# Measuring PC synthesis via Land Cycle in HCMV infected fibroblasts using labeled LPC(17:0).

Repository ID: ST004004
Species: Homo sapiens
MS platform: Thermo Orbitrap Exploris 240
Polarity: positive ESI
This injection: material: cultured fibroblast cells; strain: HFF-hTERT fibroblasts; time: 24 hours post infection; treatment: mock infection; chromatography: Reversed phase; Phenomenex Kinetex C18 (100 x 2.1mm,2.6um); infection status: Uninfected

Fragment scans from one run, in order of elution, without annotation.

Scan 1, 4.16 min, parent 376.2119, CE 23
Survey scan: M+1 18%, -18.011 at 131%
'76.9555': 14, '86.0682': 13, '88.9781': 21, '102.0824': 14, '155.8669': 13, '187.8141': 13, '202.0775': 100, '278.9560': 14, '292.2520': 13

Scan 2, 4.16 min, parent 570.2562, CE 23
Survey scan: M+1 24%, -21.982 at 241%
'63.9489': 2, '89.0598': 2, '117.0612': 2, '123.0701': 2, '167.9794': 2, '184.0734': 21, '228.9602': 2, '243.2273': 2, '371.2278': 2, '509.2048': 5, '570.2567': 100

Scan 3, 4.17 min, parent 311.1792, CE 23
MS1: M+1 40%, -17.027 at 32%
'168.2139': 100, '235.2712': 94, '257.8248': 89

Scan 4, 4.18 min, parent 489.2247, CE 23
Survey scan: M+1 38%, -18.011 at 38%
'103.8841': 2, '202.0776': 20, '203.0814': 3, '210.8943': 3, '428.1771': 3, '489.2249': 100

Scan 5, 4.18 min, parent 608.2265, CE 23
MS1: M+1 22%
'73.9326': 13, '184.0732': 41, '198.7760': 12, '215.0875': 12, '239.8887': 14, '270.9433': 13, '275.9932': 13, '353.8350': 14, '488.1846': 56, '522.1365': 13, '547.1744': 100, '562.2201': 57

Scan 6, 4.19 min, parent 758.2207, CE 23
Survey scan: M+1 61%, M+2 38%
'149.0452': 9, '167.0558': 6, '191.8290': 6, '221.0844': 12, '225.0435': 11, '239.0950': 22, '250.1927': 6, '278.0944': 6, '281.0509': 36, '295.1030': 11, '299.0615': 100, '341.0182': 17, '355.0697': 35, '359.0283': 39, '369.1182': 7, '415.0359': 47, '429.0879': 69, '503.1066': 39, '609.8862': 6, '626.2666': 6

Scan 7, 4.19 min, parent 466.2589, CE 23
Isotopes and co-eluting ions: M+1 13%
'88.0786': 49, '155.1947': 49, '179.1217': 56, '202.0659': 100, '219.0053': 48, '220.9005': 49, '299.9481': 54

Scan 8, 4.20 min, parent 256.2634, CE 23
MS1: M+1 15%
'256.2631': 100

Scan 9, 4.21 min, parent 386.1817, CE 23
'57.9025': 6, '65.0336': 6, '67.0546': 6, '124.0419': 6, '265.1373': 6, '386.1817': 100

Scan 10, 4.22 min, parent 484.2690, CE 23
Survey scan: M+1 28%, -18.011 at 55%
'63.0811': 14, '109.8696': 16, '148.8268': 16, '228.9683': 18, '285.2454': 16, '290.9701': 15, '337.2394': 15, '360.8163': 15, '441.3546': 14, '484.2753': 100

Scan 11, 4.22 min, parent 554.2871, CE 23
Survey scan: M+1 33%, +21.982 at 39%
'98.1360': 9, '103.8668': 9, '149.0658': 9, '254.7623': 9, '413.2681': 100

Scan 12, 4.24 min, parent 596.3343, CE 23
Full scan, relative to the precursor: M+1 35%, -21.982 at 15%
'98.9928': 3, '108.0819': 3, '142.9107': 3, '171.0997': 3, '184.0733': 100, '224.8625': 3, '281.0263': 3, '281.7352': 4, '303.7484': 4, '596.3354': 11

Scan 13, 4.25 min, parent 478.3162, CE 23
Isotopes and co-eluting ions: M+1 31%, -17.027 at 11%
'70.8892': 83, '180.8984': 86, '195.0740': 82, '277.7551': 95, '419.2988': 100

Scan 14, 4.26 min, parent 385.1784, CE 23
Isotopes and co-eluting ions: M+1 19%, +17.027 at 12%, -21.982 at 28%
'67.0542': 4, '79.0543': 3, '80.0168': 2, '91.0542': 3, '93.0700': 5, '95.0855': 3, '105.0700': 2, '107.0856': 2, '109.1014': 2, '116.1309': 1, '117.0700': 1, '119.0853': 3, '121.1013': 2, '133.1011': 2, '135.0809': 2, '169.9428': 1, '185.1327': 1, '202.0895': 3, '228.9714': 2, '385.1783': 100

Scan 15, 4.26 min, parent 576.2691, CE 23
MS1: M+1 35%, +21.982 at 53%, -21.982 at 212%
'68.9833': 6, '73.0407': 6, '83.0163': 6, '88.9781': 7, '164.0083': 34, '271.8613': 6, '423.0660': 8, '435.2499': 44, '487.2213': 11, '533.2266': 100, '576.2667': 74

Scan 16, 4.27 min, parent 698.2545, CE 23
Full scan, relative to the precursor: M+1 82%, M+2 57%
'127.8900': 71, '152.1580': 77, '184.0732': 89, '221.0850': 87, '228.9613': 100, '301.8119': 68, '562.0116': 71

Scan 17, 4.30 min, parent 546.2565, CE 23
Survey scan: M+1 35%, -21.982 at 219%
'66.9166': 1, '108.1383': 1, '133.0860': 1, '162.9138': 1, '167.9800': 3, '184.0248': 1, '184.0732': 11, '185.0769': 2, '186.0778': 1, '209.1188': 1, '291.2325': 1, '306.1016': 1, '403.2324': 1, '485.2034': 4, '503.2135': 1, '529.3720': 2, '546.2560': 100

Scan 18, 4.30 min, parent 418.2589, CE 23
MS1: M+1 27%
'151.8109': 77, '210.7596': 89, '228.9710': 100, '296.9510': 72

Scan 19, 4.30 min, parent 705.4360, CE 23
'160.8808': 48, '190.9762': 55, '202.0893': 92, '221.1388': 74, '228.9633': 100, '262.8509': 48, '274.2289': 45, '438.5198': 53, '592.8559': 72, '624.5480': 51

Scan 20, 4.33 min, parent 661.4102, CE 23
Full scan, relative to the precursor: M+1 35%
'177.1122': 100, '189.9347': 57, '202.0893': 98, '232.9554': 62, '329.1882': 68, '476.5078': 59, '477.2804': 87, '499.8045': 56, '648.0987': 64

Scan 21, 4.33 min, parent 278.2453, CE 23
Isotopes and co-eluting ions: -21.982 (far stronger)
'50.5773': 20, '52.6188': 21, '53.1983': 21, '62.8560': 27, '70.2595': 23, '102.3982': 21, '165.6297': 20, '199.0057': 21, '278.2455': 100

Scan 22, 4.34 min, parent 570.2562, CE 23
'89.0596': 4, '107.0711': 2, '133.0862': 2, '155.8432': 2, '174.7939': 2, '184.0733': 95, '298.1788': 2, '371.2265': 4, '379.0505': 2, '455.9488': 2, '509.2041': 8, '521.4995': 3, '552.3458': 3, '570.2563': 100

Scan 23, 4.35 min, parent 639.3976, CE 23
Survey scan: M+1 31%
'133.0861': 100, '175.0967': 49, '177.1125': 46, '197.1510': 34, '202.0891': 69, '208.2386': 39, '256.0574': 41, '285.0914': 39, '329.1908': 69, '425.3878': 42, '499.1488': 40, '569.0035': 37, '596.0242': 44

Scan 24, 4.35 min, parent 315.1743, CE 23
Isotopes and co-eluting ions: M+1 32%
'213.7754': 83, '235.1429': 95, '246.9483': 100, '280.8875': 90, '281.7322': 93

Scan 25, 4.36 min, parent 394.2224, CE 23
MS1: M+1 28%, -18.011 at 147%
'56.9694': 94, '91.0786': 89, '103.9216': 86, '147.1628': 100, '274.3292': 93

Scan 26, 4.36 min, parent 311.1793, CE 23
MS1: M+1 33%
'60.8886': 75, '202.9725': 77, '298.0781': 80, '311.1819': 100

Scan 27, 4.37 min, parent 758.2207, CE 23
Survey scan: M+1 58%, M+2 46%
'88.9779': 6, '117.9477': 6, '149.0448': 6, '167.0557': 11, '173.0235': 5, '176.1068': 6, '201.9261': 5, '202.0893': 9, '221.0846': 12, '225.0436': 14, '228.9696': 7, '239.0953': 19, '281.0510': 35, '295.1038': 8, '299.0617': 100, '341.0182': 19, '355.0700': 48, '359.0281': 32, '415.0360': 46, '429.0885': 65, '451.7910': 5, '503.1070': 68, '541.2060': 5, '570.2693': 5, '598.9481': 6, '758.2224': 11

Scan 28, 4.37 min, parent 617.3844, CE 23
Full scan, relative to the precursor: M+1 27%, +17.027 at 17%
'133.0863': 100, '211.1302': 34, '221.2367': 34, '326.7224': 37, '600.4415': 36

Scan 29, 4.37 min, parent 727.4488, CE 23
'202.0894': 100, '228.9697': 55, '254.3171': 48, '278.0382': 49, '308.7797': 46, '574.2535': 97, '648.2115': 56, '668.6846': 51

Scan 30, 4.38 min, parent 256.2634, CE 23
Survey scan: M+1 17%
'256.2632': 100

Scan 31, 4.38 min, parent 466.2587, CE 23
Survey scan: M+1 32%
'53.8745': 89, '63.1180': 77, '64.0880': 75, '70.6373': 78, '72.5947': 85, '106.6577': 80, '147.2886': 90, '212.2568': 100, '213.3723': 79, '248.3565': 98, '278.5616': 91

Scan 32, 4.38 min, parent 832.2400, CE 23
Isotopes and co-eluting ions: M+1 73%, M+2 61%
'123.9552': 8, '180.8094': 8, '201.8655': 7, '221.0848': 18, '228.9666': 10, '239.0956': 12, '239.8364': 7, '281.0511': 19, '292.1839': 9, '299.0626': 22, '355.0700': 100, '415.0374': 12, '429.0890': 18, '503.1121': 9, '521.3425': 8

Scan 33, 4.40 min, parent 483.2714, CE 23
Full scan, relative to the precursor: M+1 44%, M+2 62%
'83.8921': 58, '202.0895': 100, '302.1021': 49, '382.0901': 52, '412.2374': 51

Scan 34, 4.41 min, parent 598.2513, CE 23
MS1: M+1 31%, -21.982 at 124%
'90.1151': 2, '113.0866': 2, '120.1264': 2, '132.1149': 2, '167.9797': 3, '184.0731': 17, '473.6672': 2, '487.2218': 8, '530.2632': 3, '537.1421': 3, '552.2446': 12, '565.9685': 2, '598.2504': 100

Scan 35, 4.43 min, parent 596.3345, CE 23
'89.0597': 4, '105.0699': 15, '106.0731': 3, '113.8498': 3, '184.0732': 100, '224.9568': 3, '360.8434': 3, '416.1698': 3, '554.7506': 3, '596.3353': 9

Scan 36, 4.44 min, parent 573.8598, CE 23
'74.9017': 2, '89.0052': 2, '105.0697': 15, '133.0861': 3, '167.9793': 6, '177.1128': 2, '184.0731': 100, '185.0766': 25, '202.0885': 3, '228.9670': 3, '262.0180': 2, '323.8679': 2, '327.2760': 2, '424.8892': 2, '449.2430': 2, '458.2415': 2, '463.2212': 19, '471.2671': 2, '506.2631': 6, '528.2450': 21, '539.2648': 2

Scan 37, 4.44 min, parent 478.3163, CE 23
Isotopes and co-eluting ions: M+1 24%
'67.9867': 92, '177.0069': 100, '214.1254': 98, '438.4706': 89

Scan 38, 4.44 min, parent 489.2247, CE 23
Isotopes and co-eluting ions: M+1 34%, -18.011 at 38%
'66.9023': 2, '346.8054': 2, '425.6829': 2, '489.2248': 100

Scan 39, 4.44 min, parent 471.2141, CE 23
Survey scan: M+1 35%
'51.3200': 5, '54.2928': 5, '58.6118': 5, '72.6161': 5, '73.7162': 5, '94.8299': 5, '99.3236': 5, '108.6141': 5, '129.7890': 5, '213.7525': 5, '345.6449': 4, '471.2133': 100

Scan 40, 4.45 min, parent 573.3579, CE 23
'73.9914': 2, '105.0697': 13, '126.8368': 2, '133.0859': 4, '184.0734': 100, '185.0768': 23, '206.9476': 2, '340.7859': 2, '373.4127': 2, '412.8076': 2, '456.7074': 2, '463.2198': 3, '528.2465': 7, '551.8109': 2

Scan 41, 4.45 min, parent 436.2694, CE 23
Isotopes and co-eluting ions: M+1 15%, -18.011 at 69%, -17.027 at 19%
'52.3872': 69, '53.8334': 64, '64.6522': 69, '69.3860': 55, '70.7851': 56, '72.2465': 69, '81.7695': 59, '86.3561': 75, '88.9782': 62, '91.3982': 62, '130.2707': 65, '228.9645': 100, '280.6341': 63, '336.7682': 59

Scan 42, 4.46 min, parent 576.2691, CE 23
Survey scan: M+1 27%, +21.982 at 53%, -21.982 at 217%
'114.8703': 5, '120.9661': 6, '127.1698': 5, '146.1315': 5, '160.9735': 5, '164.0081': 24, '183.8988': 5, '194.2006': 6, '413.2676': 6, '435.2510': 57, '450.7391': 6, '466.3127': 6, '477.1076': 6, '487.2227': 12, '533.2270': 100, '576.2638': 67

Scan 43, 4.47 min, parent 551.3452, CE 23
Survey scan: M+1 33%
'105.0701': 29, '120.9663': 16, '145.9978': 16, '164.0080': 88, '168.8381': 17, '202.0894': 24, '298.7036': 14, '344.6895': 13, '383.0614': 14, '410.2748': 18, '411.2514': 42, '508.2502': 95, '509.2262': 100, '527.9647': 16

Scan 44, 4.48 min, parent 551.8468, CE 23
'105.0700': 7, '119.1181': 5, '120.9662': 8, '164.0084': 46, '199.0001': 4, '228.9687': 4, '284.7423': 3, '315.2118': 3, '363.8254': 4, '368.7949': 4, '389.2678': 4, '410.2740': 3, '411.2506': 45, '442.9639': 3, '463.2216': 13, '508.2522': 21, '509.2262': 100

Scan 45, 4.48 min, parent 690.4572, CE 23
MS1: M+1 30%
'133.0863': 100, '140.9094': 78, '168.0456': 88, '294.7789': 83, '332.2131': 94, '380.6719': 90, '489.4552': 77, '549.2136': 75

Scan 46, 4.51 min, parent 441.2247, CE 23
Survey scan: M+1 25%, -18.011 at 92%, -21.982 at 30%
'71.0375': 2, '79.0518': 1, '117.0892': 1, '155.1197': 2, '177.2195': 2, '228.9649': 2, '238.9472': 2, '248.0910': 1, '252.9039': 2, '263.8999': 1, '441.2242': 100

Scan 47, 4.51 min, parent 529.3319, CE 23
'59.0376': 25, '79.0036': 25, '113.0886': 26, '165.0430': 28, '235.2283': 29, '269.1796': 26, '324.3760': 29, '325.0305': 29, '326.7673': 27, '346.1194': 28, '388.2934': 100, '438.0366': 29

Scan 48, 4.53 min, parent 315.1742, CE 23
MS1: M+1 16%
'204.0105': 88, '224.0227': 100

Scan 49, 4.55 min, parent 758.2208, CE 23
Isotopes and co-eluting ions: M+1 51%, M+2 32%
'90.0541': 5, '90.9322': 5, '100.9670': 5, '116.8483': 6, '149.0450': 8, '221.0847': 21, '225.0439': 11, '239.0950': 18, '272.2895': 5, '281.0510': 46, '289.7232': 6, '295.1035': 12, '299.0617': 100, '299.0824': 9, '301.0988': 5, '321.7377': 5, '341.0185': 12, '355.0703': 47, '359.0281': 36, '415.0370': 48, '429.0889': 68, '437.6548': 5, '475.0037': 7, '503.1066': 67, '684.8103': 5

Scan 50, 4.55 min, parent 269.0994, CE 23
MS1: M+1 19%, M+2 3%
'269.0991': 100

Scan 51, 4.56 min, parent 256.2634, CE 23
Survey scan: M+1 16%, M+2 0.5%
'256.2631': 100
